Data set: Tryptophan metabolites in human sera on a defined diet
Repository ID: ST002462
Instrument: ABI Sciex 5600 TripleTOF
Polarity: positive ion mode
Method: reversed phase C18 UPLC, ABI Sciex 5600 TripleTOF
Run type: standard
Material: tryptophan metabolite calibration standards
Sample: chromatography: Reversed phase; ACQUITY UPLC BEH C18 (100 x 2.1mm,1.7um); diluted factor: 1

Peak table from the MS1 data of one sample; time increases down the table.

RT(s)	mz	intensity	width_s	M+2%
876	315.214	2.2e2	25	-
876	385.359	2.1e2	69	-
876	338.384	1.9e2	25	-
876	70.997	1.9e2	16	-
876	241.280	1.8e2	53	-
876	267.154	1.6e2	48	-
876	371.208	1.6e2	30	-
876	309.169	1.3e2	37	-
876	179.126	1.2e2	41	-
876	266.204	1.2e2	18	-
876	123.092	1.1e2	57	-
876	257.169	1.1e2	25	-
876	85.001	1.1e2	16	-
876	183.095	1.1e2	21	-
876	351.349	1.1e2	14	-
876	129.065	1.0e2	55	-
876	277.175	9.4e1	21	-
876	291.194	8.7e1	30	-
876	265.213	8.6e1	16	-
876	116.154	8.3e1	16	-
876	132.077	8.1e1	18	-
876	249.177	8.0e1	14	-
876	144.997	7.8e1	9	-
876	87.943	7.7e1	28	-
876	81.077	7.4e1	16	-
876	140.108	7.0e1	39	-
876	52.009	6.2e1	23	-
876	337.202	6.2e1	14	-
876	117.946	6.0e1	18	-
876	101.069	5.5e1	30	-
879	140.002	1.9e2	23	-
879	239.265	1.5e2	37	-
879	221.211	1.4e2	16	-
879	151.145	1.4e2	11	-
879	99.957	1.1e2	16	-
879	102.137	8.9e1	28	-
879	155.123	8.4e1	34	-
879	93.078	6.7e1	32	-
881	367.345	2.0e2	39	-
881	283.209	1.7e2	28	-
881	311.188	1.7e2	16	-
881	215.118	1.1e2	11	-
881	109.092	1.0e2	16	-
881	430.301	9.8e1	30	-
881	285.165	9.8e1	18	-
881	168.089	8.7e1	34	-
881	170.113	7.5e1	34	-
881	121.040	7.5e1	41	-
881	343.217	6.9e1	30	-
881	100.084	6.6e1	30	-
881	165.081	5.8e1	25	-
888	141.105	1.1e2	23	-
892	228.258	2.2e2	9	-
892	209.103	2.0e2	14	-
892	255.227	1.6e2	28	-
892	265.137	1.5e2	39	-
892	213.170	1.4e2	53	-
892	185.006	1.2e2	25	-
892	253.171	1.0e2	55	-
892	175.166	7.5e1	41	-
892	120.092	7.0e1	16	-
892	144.079	6.8e1	39	-
892	111.125	5.4e1	11	-
892	144.115	5.0e1	14	-
892	130.171	4.7e1	16	-
895	473.404	1.1e2	16	-
895	129.080	8.2e1	30	-
895	283.150	6.5e1	23	-
897	383.252	1.9e2	21	-
897	251.156	1.8e2	55	-
897	91.512	1.6e2	32	-
897	178.140	1.5e2	14	-
897	137.127	1.4e2	14	-
897	183.124	1.3e2	28	-
897	123.066	1.3e2	14	-
897	92.044	1.3e2	21	-
897	371.270	1.2e2	16	-
897	138.141	1.2e2	16	-
897	110.017	1.1e2	11	-
897	102.963	1.0e2	32	-
897	133.942	1.0e2	48	-
897	174.102	9.1e1	34	-
897	131.131	8.9e1	57	-
897	355.118	8.1e1	44	-
897	161.030	6.6e1	25	-
897	195.196	5.4e1	18	-
902	369.175	1.5e2	14	-
902	403.145	9.4e1	23	-
902	201.097	9.1e1	18	-
902	125.979	8.2e1	23	-
902	151.126	7.7e1	14	-
902	127.973	6.4e1	57	-
902	313.271	6.3e1	23	-
902	83.945	4.0e1	14	-
904	429.297	2.1e2	37	-
904	323.189	1.3e2	46	-
904	489.424	9.5e1	23	-
904	193.105	6.8e1	14	-
909	341.347	1.8e2	51	-
909	221.178	1.5e2	62	-
